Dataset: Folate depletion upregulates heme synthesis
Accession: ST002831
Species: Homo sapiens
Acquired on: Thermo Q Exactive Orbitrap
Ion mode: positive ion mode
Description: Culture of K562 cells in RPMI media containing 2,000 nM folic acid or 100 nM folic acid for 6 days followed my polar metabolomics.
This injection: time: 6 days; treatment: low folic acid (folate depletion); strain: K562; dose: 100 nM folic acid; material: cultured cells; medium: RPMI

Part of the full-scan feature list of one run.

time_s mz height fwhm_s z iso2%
1143 685.830 3.4e5 15 - -
1143 751.775 3.2e5 15 - -
1143 950.739 3.2e5 17 - -
1143 866.760 2.9e5 13 - -
1143 835.758 2.8e5 9 - -
1143 340.861 2.5e5 19 - -
1143 447.348 2.4e5 19 - -
1143 762.766 2.2e5 19 - -
1143 590.857 2.0e5 15 - -
1143 888.740 2.0e5 11 - -
1143 307.896 1.9e5 9 - -
1143 509.349 1.6e5 15 - -
1143 425.366 1.5e5 9 - -
1143 320.905 1.2e5 15 - -
1143 234.823 1.1e5 21 - -
1143 526.832 1.0e5 9 - -
1145 603.820 6.2e5 17 - -
1145 612.838 5.7e5 15 - -
1145 128.915 5.4e5 11 - -
1145 583.811 5.0e5 19 - -
1145 234.930 4.9e5 21 - -
1145 729.793 4.6e5 17 - -
1145 528.856 4.6e5 17 - -
1145 844.775 4.2e5 19 - -
1145 696.821 4.1e5 19 - -
1145 643.838 3.8e5 15 - -
1145 601.848 3.6e5 17 - -
1145 870.704 3.6e5 21 - -
1145 645.811 3.4e5 21 - -
1145 234.928 3.2e5 21 - -
1145 559.856 2.9e5 17 - -
1145 128.963 2.8e5 21 - -
1145 709.784 2.6e5 19 - -
1145 886.765 2.4e5 15 - -
1145 571.850 2.3e5 17 - -
1145 542.322 2.2e5 17 - -
1145 268.893 2.2e5 39 - -
1145 784.739 2.1e5 24 - -
1145 884.793 2.1e5 19 - -
1145 436.357 2.0e5 9 - -
1145 824.766 1.9e5 21 - -
1145 374.858 1.8e5 37 - -
1145 444.874 1.6e5 17 - -
1145 84.964 1.4e5 19 - -
1145 562.331 1.3e5 13 - -
1145 610.865 1.3e5 9 - -
1145 498.357 1.3e5 9 - -
1145 73.197 1.1e5 13 - -
1145 274.790 1.0e5 13 - -
1145 102.974 9.6e4 21 - -
1147 234.077 9.3e5 45 - -
1147 678.770 3.2e5 21 - -
1147 815.749 2.4e5 13 - -
1147 358.919 1.5e5 19 - -
1147 753.747 1.3e5 17 - -
1147 890.701 1.2e5 11 - -
1147 394.366 1.2e5 15 - -
1147 616.815 1.1e5 11 - -
1147 128.928 9.5e4 11 - -
1149 128.949 1.3e6 13 - -
1149 128.970 1.9e5 26 - -
1149 517.865 1.8e5 19 - -
1149 694.848 1.2e5 15 - -
1149 226.937 1.1e5 6 - -
1149 292.908 9.6e4 11 - -
1149 498.831 9.4e4 9 - -
1152 162.954 2.3e5 34 - -
1152 378.880 1.0e5 9 - -
1152 480.822 9.6e4 9 - -
1154 202.922 3.6e5 39 - -
1154 484.896 2.0e5 34 - -
1154 186.944 1.1e5 20 - -
1154 128.965 1.1e5 13 - -
1156 180.964 2.4e5 43 - -
1158 140.972 3.4e5 48 - -
1160 128.915 1.2e5 9 - -
1160 136.950 1.0e5 20 - -
1163 685.282 9.8e4 17 - -
1169 356.856 4.0e5 11 - -
1169 396.849 2.8e5 9 - -
1169 568.785 2.2e5 9 - -
1169 462.821 2.1e5 9 - -
1169 502.814 1.6e5 9 - -
1171 250.892 7.0e5 11 - -
1171 290.884 5.5e5 11 - -
1171 184.920 3.3e5 13 - -
1171 372.830 2.7e5 9 - -
1171 478.795 2.6e5 9 - -
1173 266.866 5.4e5 11 - -
1173 306.858 3.5e5 9 - -
1173 388.804 2.0e5 7 - -
1173 494.769 1.6e5 9 - -
1176 200.894 3.4e5 15 - -
1176 322.832 3.2e5 9 - -
1176 404.778 1.8e5 11 - -
1176 526.717 1.3e5 7 - -
1176 444.771 1.3e5 9 - -
1178 282.840 6.6e5 15 - -
1178 284.838 1.4e5 15 - -
1178 460.745 1.1e5 9 - -
1178 340.804 1.1e5 13 - -
1178 542.691 1.0e5 11 - -
1180 78.956 5.4e5 15 - -
1180 338.806 3.3e5 13 - -
1180 382.796 1.1e5 15 - -
1182 420.752 2.1e5 15 - -
1182 218.866 1.8e5 22 - -
1182 176.883 1.3e5 15 - -
1182 260.858 1.2e5 22 - -
1182 558.665 1.2e5 22 - -
1184 216.868 8.3e5 22 - -
1184 354.780 5.5e5 22 - -
1184 436.726 2.7e5 31 - -
1184 356.778 2.2e5 20 - -
1184 398.770 2.2e5 24 - -
1184 536.684 1.2e5 28 1 53
1184 560.727 1.1e5 24 - -
1187 276.832 5.5e5 18 - -
1187 176.869 2.2e5 18 - -
1187 343.646 1.9e5 33 2 -
1187 498.727 1.7e5 20 - -
1187 574.638 1.3e5 28 - -
1187 438.724 1.2e5 24 - -
1187 492.693 1.2e5 24 - -
1187 676.656 1.1e5 22 - -
1187 590.612 9.8e4 18 - -
1189 232.842 1.3e6 18 - -
1189 96.928 9.6e5 22 - -
1189 370.754 7.4e5 18 - -
1189 180.872 4.2e5 18 - -
1189 243.981 4.1e5 37 - -
1189 414.744 4.0e5 18 - -
1189 376.788 4.0e5 18 - -
1189 234.840 3.7e5 15 - -
1189 372.752 3.1e5 18 - -
1189 452.700 2.9e5 20 - -
1189 514.701 2.2e5 15 - -
1189 138.920 2.2e5 22 - -
1189 576.701 2.2e5 13 - -
1189 416.742 1.9e5 15 - -
1189 476.745 1.8e5 18 - -
1189 194.877 1.7e5 22 - -
1189 278.830 1.7e5 18 - -
1189 552.657 1.6e5 18 1 56
1189 378.786 1.5e5 18 - -
1189 614.656 1.5e5 18 - -
1189 454.698 1.3e5 22 - -
1189 250.844 1.2e5 26 - -
1189 638.701 1.2e5 15 - -
1189 516.699 1.1e5 18 - -
1189 172.920 1.1e5 28 - -
1189 318.783 1.1e5 15 - -
1189 578.699 1.0e5 20 - -
1189 254.865 9.5e4 22 - -
1191 343.145 6.2e5 42 1 -
1191 332.162 5.5e5 57 1 9
1191 723.238 1.6e5 31 - -
1191 119.086 1.2e5 33 - -
1191 251.055 1.2e5 44 - -
1191 232.041 1.1e5 42 - -
1193 78.956 4.6e5 15 - -
1193 698.637 9.6e4 26 - -
1198 277.095 1.6e5 42 - -
1198 198.923 1.4e5 37 - -
1198 252.049 1.4e5 44 - -
1204 143.040 2.7e5 48 - -
1215 322.832 1.6e5 18 - -
1215 200.894 1.1e5 26 - -
1219 266.866 2.0e5 24 - -
1219 306.858 1.2e5 26 - -
1222 128.954 3.9e5 11 - -
1222 143.040 3.6e5 22 - -
1224 250.892 1.3e5 37 - -
1226 144.928 8.4e5 42 - -
1230 128.954 7.0e5 9 - -
1243 74.097 1.1e6 9 1 -
1246 119.086 1.0e5 9 - -
